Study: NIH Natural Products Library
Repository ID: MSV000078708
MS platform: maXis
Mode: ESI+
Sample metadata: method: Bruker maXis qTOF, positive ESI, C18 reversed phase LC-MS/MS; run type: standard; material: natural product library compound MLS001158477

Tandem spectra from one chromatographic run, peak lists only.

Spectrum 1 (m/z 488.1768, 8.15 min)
**++++ (> 70 %)** 486.348
**+++ (30–70 %)** 121.020; 121.094; 218.814; 220.126; 241.084; 266.134; 303.152; 318.183; 331.153; 381.817; 389.274; 413.264; 429.280; 437.268; 485.381; 485.442; 485.539; 486.376
**++ (10–30 %)** 391.291; 485.320; 486.052; 486.258
**+ (≤ 10 %)** 332.792

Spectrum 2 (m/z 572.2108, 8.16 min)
**++++ (> 70 %)** 248.128; 400.244
**+++ (30–70 %)** 202.123; 348.140; 460.265; 461.272; 512.369
**++ (10–30 %)** 157.098; 174.129; 174.147; 175.114; 203.128; 220.133; 221.140; 266.138; 267.147; 288.122; 318.185; 401.239; 513.376; 569.305
**+ (≤ 10 %)** 97.027; 105.072; 121.066; 135.105; 182.914; 204.009; 221.117; 251.875; 252.888; 269.176; 270.112; 330.842; 340.137; 357.190; 541.354

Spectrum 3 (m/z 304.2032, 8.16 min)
**++++ (> 70 %)** 212.238
**+++ (30–70 %)** 207.087; 213.249; 249.811; 273.882; 275.148
**++ (10–30 %)** 214.750; 273.905
**+ (≤ 10 %)** 210.810

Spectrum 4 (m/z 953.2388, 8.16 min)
**++++ (> 70 %)** 163.113; 563.224; 619.292
**+++ (30–70 %)** 107.051; 149.062; 205.123; 564.225; 620.282; 675.360; 676.362; 731.412
**++ (10–30 %)** 121.069; 147.076; 158.960; 159.084; 164.113; 165.111; 202.100; 217.122; 267.117; 309.152; 318.168; 343.172; 376.168; 415.177; 457.190; 471.204; 513.244; 527.320; 564.278; 569.306; 621.285; 711.277; 732.417; 733.436; 767.354

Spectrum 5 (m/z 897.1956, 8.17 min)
**++++ (> 70 %)** 163.112; 563.222
**+++ (30–70 %)** 107.050; 149.061; 219.181; 415.181; 564.227; 619.291; 675.345
**++ (10–30 %)** 107.073; 163.057; 164.114; 205.123; 206.123; 220.176; 220.197; 231.099; 309.138; 353.177; 416.182; 449.306; 471.251; 513.223; 513.253; 527.292; 564.302; 565.234; 576.857; 620.291; 676.356; 685.459; 711.282; 731.412; 731.478; 733.411; 771.372

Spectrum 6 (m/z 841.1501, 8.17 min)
**++++ (> 70 %)** 107.051; 563.224
**+++ (30–70 %)** 163.112; 203.137; 219.172; 564.234; 675.357
**++ (10–30 %)** 103.052; 108.051; 147.081; 149.063; 159.082; 220.168; 226.950; 233.292; 277.215; 279.081; 284.154; 333.188; 337.350; 347.184; 407.292; 424.285; 491.310; 528.406; 559.259; 565.232; 572.363; 619.294; 650.352; 676.367; 783.603; 793.495; 837.588; 838.145; 839.553

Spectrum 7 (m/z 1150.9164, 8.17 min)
**++++ (> 70 %)** 355.063
**+++ (30–70 %)** 300.059; 341.020; 356.063; 357.061; 371.096; 429.082
**++ (10–30 %)** 147.190; 158.963; 167.058; 209.017; 211.018; 221.081; 223.065; 225.043; 266.997; 268.997; 279.796; 281.045; 282.048; 284.043; 285.011; 287.003; 296.806; 301.051; 335.131; 342.019; 343.055; 354.971; 359.030; 361.026; 430.088; 431.105; 445.124; 812.422; 1023.128

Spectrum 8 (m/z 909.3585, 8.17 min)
**++++ (> 70 %)** 197.993; 283.021; 347.181; 350.217; 373.187; 397.187; 517.406; 572.400; 690.439; 716.526; 758.661; 774.459; 823.544; 879.807; 906.618; 907.618
**+++ (30–70 %)** 220.966; 341.074; 415.204; 436.914; 447.305; 466.224; 484.754; 497.350; 577.627; 577.948; 741.448; 821.587; 830.074; 837.269; 841.634; 891.880; 892.789; 905.603; 906.544; 909.356

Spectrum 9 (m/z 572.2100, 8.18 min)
**++++ (> 70 %)** 460.267; 512.369
**+++ (30–70 %)** 175.112; 202.122; 220.127; 248.127; 266.139; 400.242
**++ (10–30 %)** 94.978; 119.088; 171.137; 174.096; 174.122; 176.123; 193.131; 203.128; 216.102; 238.139; 239.144; 265.846; 267.139; 283.929; 288.125; 304.317; 305.054; 317.172; 318.186; 331.240; 348.139; 384.213; 401.247; 510.040; 513.029; 523.281; 570.312; 570.341

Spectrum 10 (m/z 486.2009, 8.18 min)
**++++ (> 70 %)** 374.231
**+++ (30–70 %)** 262.105; 375.239
**++ (10–30 %)** 102.085; 147.050; 214.790; 241.053; 263.110; 289.774; 375.119; 376.241; 431.254; 483.309; 483.360; 483.376; 483.865
**+ (≤ 10 %)** 244.091; 358.723; 382.319; 388.281; 433.791; 484.031

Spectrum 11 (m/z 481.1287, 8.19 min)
**++++ (> 70 %)** 148.118; 208.166; 239.027; 354.090
**+++ (30–70 %)** 135.075; 194.111; 336.166; 368.232; 413.264; 441.322; 478.316; 478.443; 479.357
**++ (10–30 %)** 205.113
**+ (≤ 10 %)** 142.998; 293.145; 312.897

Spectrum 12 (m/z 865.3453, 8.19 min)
**++++ (> 70 %)** 265.103; 861.588
**+++ (30–70 %)** 153.870; 173.787; 178.050; 178.082; 228.129; 236.097; 250.104; 254.895; 268.993; 281.052; 283.021; 293.104; 309.092; 317.165; 355.077; 356.089; 371.102; 461.327; 469.357; 471.114; 486.280; 516.325; 563.730; 572.372; 578.297; 595.315; 667.316; 792.626; 797.503; 802.536; 839.862; 862.250; 862.484; 863.548
